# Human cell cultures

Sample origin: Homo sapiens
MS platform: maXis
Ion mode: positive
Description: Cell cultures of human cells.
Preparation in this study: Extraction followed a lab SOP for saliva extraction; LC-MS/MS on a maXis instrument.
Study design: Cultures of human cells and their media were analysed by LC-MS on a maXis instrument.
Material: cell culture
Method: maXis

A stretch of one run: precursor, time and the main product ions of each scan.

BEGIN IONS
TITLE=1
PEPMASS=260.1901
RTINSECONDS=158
85.029 14
86.061 13
113.966 11
184.111 12
201.106 16
201.129 9
207.131 9
240.913 7
243.126 10
260.189 100
END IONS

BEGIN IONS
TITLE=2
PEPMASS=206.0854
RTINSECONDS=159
128.968 9
130.069 100
145.930 34
160.077 16
186.957 52
188.067 28
END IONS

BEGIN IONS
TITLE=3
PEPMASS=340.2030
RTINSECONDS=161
131.084 12
160.039 13
173.086 12
184.939 14
187.024 7
217.067 10
217.112 100
218.113 6
241.028 20
261.125 12
295.076 15
323.183 18
324.167 13
326.079 4
333.127 12
338.185 18
END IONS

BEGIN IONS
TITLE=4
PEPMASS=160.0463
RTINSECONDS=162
114.042 17
114.095 18
115.040 16
136.902 16
141.961 16
153.962 6
160.043 100
END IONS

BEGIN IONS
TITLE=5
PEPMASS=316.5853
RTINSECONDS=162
112.041 4
131.044 4
141.991 4
144.031 4
160.043 100
176.053 4
177.033 11
191.105 4
202.035 4
202.109 4
203.079 5
211.018 5
217.063 4
220.043 5
223.041 4
235.016 9
280.037 4
294.949 4
295.068 5
297.091 4
298.056 19
299.090 4
END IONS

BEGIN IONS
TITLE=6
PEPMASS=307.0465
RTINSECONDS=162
74.988 10
105.006 9
114.037 26
120.008 9
120.028 12
141.093 13
144.014 10
151.982 22
160.045 100
176.072 14
177.024 9
177.996 9
189.068 10
195.032 13
203.082 10
217.063 13
220.042 27
241.028 34
263.141 11
291.034 9
297.086 13
298.051 11
END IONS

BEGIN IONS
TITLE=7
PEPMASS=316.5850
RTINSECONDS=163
99.050 20
113.038 15
120.082 20
147.068 23
148.072 32
160.043 100
161.049 15
169.084 13
179.044 18
188.075 17
190.076 13
193.011 13
193.059 10
195.139 14
197.010 14
203.034 19
215.170 15
217.065 51
279.084 14
290.079 12
298.053 34
299.049 18
END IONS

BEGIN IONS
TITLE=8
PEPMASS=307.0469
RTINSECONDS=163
114.039 9
160.042 100
172.078 11
176.064 7
176.091 10
176.974 14
177.993 10
196.101 10
200.040 8
204.083 7
217.057 9
220.045 11
227.144 11
231.039 9
241.032 8
263.138 10
264.973 10
278.217 9
283.051 7
289.182 11
295.084 10
305.048 7
END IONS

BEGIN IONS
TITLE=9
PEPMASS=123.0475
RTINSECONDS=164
79.021 18
81.520 35
90.526 66
99.533 100
108.535 23
123.046 78
END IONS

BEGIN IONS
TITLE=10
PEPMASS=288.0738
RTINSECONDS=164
91.055 4
114.039 8
120.013 5
122.027 5
151.985 11
160.043 100
161.045 7
162.038 4
176.071 7
177.033 4
195.024 5
217.064 9
220.044 6
241.031 47
242.036 4
243.031 4
END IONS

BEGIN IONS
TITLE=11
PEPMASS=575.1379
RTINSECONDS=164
148.074 5
151.983 15
160.043 29
176.072 12
177.036 6
177.997 10
179.052 8
195.026 10
217.062 32
220.043 32
223.014 5
241.032 79
242.029 7
243.026 7
245.090 5
295.071 8
298.048 6
317.096 5
335.104 19
416.093 100
417.099 29
418.091 8
END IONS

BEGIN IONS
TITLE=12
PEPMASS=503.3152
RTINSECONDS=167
89.062 73
133.089 86
159.103 15
177.106 13
178.117 12
179.129 19
192.076 13
231.152 15
265.062 19
265.166 20
285.102 13
309.220 26
326.674 21
342.980 14
353.226 16
371.230 19
379.843 14
399.192 17
445.976 18
459.281 21
490.513 16
503.316 100
END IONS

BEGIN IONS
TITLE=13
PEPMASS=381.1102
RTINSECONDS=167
114.037 16
130.050 13
143.091 11
160.044 100
161.040 18
169.096 8
187.039 8
189.070 8
195.023 9
217.058 8
218.064 10
231.046 9
234.054 8
235.023 12
239.016 8
275.071 8
279.112 8
298.056 17
317.102 9
345.161 9
379.125 8
379.210 11
END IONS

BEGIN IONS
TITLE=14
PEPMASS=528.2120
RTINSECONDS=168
140.069 5
141.074 4
160.059 5
176.086 3
194.100 9
203.088 4
217.063 4
264.126 3
333.147 4
351.152 15
352.153 6
369.166 9
413.274 4
459.695 4
510.189 3
525.233 4
525.288 100
526.298 31
END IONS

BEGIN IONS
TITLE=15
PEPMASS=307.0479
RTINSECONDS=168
91.055 11
114.038 48
122.027 7
151.984 9
154.003 6
160.044 100
174.054 7
176.070 14
177.037 6
199.054 7
202.036 8
207.981 6
217.065 19
220.041 9
220.992 6
230.000 7
236.019 6
241.031 18
275.069 11
282.131 7
284.742 6
305.202 7
END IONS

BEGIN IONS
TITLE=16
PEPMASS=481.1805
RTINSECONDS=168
130.043 16
130.086 21
147.078 87
160.963 14
176.071 56
196.978 14
217.068 13
220.036 13
246.095 20
294.962 14
305.099 19
322.147 100
323.144 16
324.136 13
335.103 24
343.190 21
351.028 18
353.867 16
354.987 15
464.142 11
473.121 12
481.176 52
END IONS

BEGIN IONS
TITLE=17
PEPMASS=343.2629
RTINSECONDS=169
88.042 58
107.076 56
150.077 28
192.042 52
220.160 44
226.031 13
237.200 100
238.209 36
239.103 39
241.032 48
270.103 35
274.927 26
281.227 58
283.022 31
287.012 38
325.206 31
337.943 39
340.924 13
END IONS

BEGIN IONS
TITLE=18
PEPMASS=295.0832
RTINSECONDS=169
88.019 14
91.060 16
114.036 23
122.029 54
134.027 19
160.021 26
160.045 100
161.041 13
176.070 38
177.064 12
183.038 14
189.058 15
190.866 11
192.009 11
194.942 13
217.063 34
218.062 19
220.046 22
235.174 13
244.039 21
255.121 15
279.129 15
END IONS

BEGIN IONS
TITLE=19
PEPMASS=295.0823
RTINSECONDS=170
114.038 25
123.118 14
132.102 10
134.025 5
160.043 100
161.040 14
176.073 35
179.050 8
189.069 7
192.937 8
202.097 8
221.050 7
239.110 9
246.890 7
255.044 8
261.000 8
279.041 8
281.077 12
293.134 7
END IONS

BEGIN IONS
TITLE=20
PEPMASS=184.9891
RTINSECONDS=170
114.954 38
115.966 40
117.960 21
130.948 25
139.120 30
143.957 47
155.115 29
156.047 39
161.966 100
161.989 19
163.116 27
164.161 32
167.101 37
171.974 21
179.980 78
END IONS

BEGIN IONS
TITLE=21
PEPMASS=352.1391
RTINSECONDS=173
114.037 9
116.065 4
125.094 4
128.053 3
148.071 3
160.042 100
161.048 9
162.043 5
174.061 9
176.072 12
176.990 4
192.047 4
193.094 8
202.032 5
203.079 7
217.060 10
218.068 5
219.068 4
263.124 8
309.123 4
335.107 23
336.111 4
END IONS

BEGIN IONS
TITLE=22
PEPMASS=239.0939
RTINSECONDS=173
123.117 100
141.007 89
151.077 73
153.120 47
153.933 67
177.094 50
179.092 64
195.115 73
216.003 29
216.977 70
217.992 60
221.899 94
235.998 56
END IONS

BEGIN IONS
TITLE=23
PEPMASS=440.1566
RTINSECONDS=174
120.081 12
126.055 15
160.043 100
161.036 11
176.071 19
177.062 15
194.088 18
202.033 34
217.064 67
220.047 30
221.053 28
222.851 16
263.097 25
267.022 15
281.115 59
282.128 21
288.870 17
291.112 13
309.121 19
335.103 47
336.109 13
367.088 13
END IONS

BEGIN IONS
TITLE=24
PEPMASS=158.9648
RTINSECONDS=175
114.041 55
123.080 44
128.950 39
140.956 45
141.960 100
142.031 26
147.963 47
END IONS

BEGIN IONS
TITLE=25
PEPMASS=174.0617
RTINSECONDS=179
106.990 17
118.970 22
128.052 42
133.949 12
146.061 11
149.982 19
174.063 100
END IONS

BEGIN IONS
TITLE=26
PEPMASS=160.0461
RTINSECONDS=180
114.038 41
117.935 6
133.074 7
141.959 4
160.044 100
END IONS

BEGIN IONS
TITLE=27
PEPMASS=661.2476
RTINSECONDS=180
160.042 3
174.058 20
263.122 4
309.128 100
310.130 14
311.126 5
353.117 25
354.124 6
END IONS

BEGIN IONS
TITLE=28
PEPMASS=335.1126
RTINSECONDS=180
116.072 19
120.050 11
126.019 9
151.095 6
160.050 12
162.070 10
173.087 13
174.042 8
186.059 8
189.073 7
199.052 7
202.028 12
202.109 12
203.035 10
217.062 100
218.060 17
220.043 74
221.052 6
261.147 9
287.843 12
335.109 91
END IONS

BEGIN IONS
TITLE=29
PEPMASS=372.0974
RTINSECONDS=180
100.045 18
128.051 27
133.095 19
160.047 17
174.059 43
177.101 46
192.032 72
193.034 24
196.115 19
210.048 57
227.153 18
229.066 27
231.150 21
253.128 41
262.086 29
264.043 21
269.101 34
273.056 69
285.097 19
291.064 100
309.124 63
328.098 38
END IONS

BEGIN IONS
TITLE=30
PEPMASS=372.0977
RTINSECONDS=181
128.060 26
160.039 41
174.063 47
176.056 21
177.104 24
178.103 34
192.040 64
193.045 20
210.047 45
217.984 22
231.143 42
237.058 18
265.111 25
268.037 34
273.057 30
274.072 22
287.118 18
291.061 100
309.126 51
328.097 22
329.106 23
331.112 28
END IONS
